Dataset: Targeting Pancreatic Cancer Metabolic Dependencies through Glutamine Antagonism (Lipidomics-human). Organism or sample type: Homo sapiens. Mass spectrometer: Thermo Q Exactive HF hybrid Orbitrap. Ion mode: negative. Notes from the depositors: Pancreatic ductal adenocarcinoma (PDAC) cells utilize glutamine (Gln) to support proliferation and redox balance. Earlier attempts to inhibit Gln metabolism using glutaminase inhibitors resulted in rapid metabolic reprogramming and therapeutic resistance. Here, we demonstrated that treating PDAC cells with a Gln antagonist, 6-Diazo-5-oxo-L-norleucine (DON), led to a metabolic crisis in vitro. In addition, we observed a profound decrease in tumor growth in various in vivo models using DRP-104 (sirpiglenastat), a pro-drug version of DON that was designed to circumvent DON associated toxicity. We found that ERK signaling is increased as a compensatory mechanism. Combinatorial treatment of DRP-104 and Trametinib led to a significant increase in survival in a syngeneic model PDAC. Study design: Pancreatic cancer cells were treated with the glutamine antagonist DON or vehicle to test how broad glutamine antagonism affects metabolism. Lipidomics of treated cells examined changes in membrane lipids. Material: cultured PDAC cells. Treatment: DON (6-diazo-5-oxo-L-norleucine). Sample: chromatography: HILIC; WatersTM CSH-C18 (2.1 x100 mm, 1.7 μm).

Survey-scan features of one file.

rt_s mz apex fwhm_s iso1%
191 199.7435 2.0e4 8 -
192 279.0323 1.2e5 14 14
192 106.0204 7.7e4 10 -
192 213.0547 4.6e4 14 -
192 243.1701 4.0e4 9 -
192 125.8988 4.0e4 38 -
192 182.0920 3.4e4 8 -
192 94.9963 3.2e4 8 -
192 228.1597 2.7e4 9 -
192 506.2344 2.5e4 18 -
192 185.0262 2.2e4 9 -
192 161.0823 2.2e4 8 -
192 198.4112 2.1e4 8 -
192 145.0854 2.1e4 9 -
194 106.0598 9.6e4 8 -
194 171.0667 9.3e4 7 -
194 82.0286 4.2e4 11 -
194 198.0784 3.3e4 13 -
194 121.0393 3.1e4 32 -
194 156.0559 2.5e4 7 -
194 165.0776 2.2e4 12 -
195 77.7454 5.7e4 12 -
195 77.7674 5.3e4 14 -
195 301.1199 4.3e4 7 -
195 77.7344 4.3e4 8 -
195 274.1074 4.3e4 7 -
195 263.1492 3.2e4 7 -
195 185.0813 2.9e4 16 -
195 182.0455 2.7e4 8 -
195 175.0965 2.5e4 15 -
195 451.3270 2.3e4 11 -
195 165.0550 2.0e4 11 -
195 183.1016 2.0e4 18 -
195 160.0507 2.0e4 20 -
197 202.1073 7.9e4 8 -
197 77.7702 6.2e4 7 -
197 319.0957 5.6e4 7 -
197 121.5202 5.6e4 8 -
197 77.7474 4.7e4 6 -
197 199.0265 4.4e4 16 -
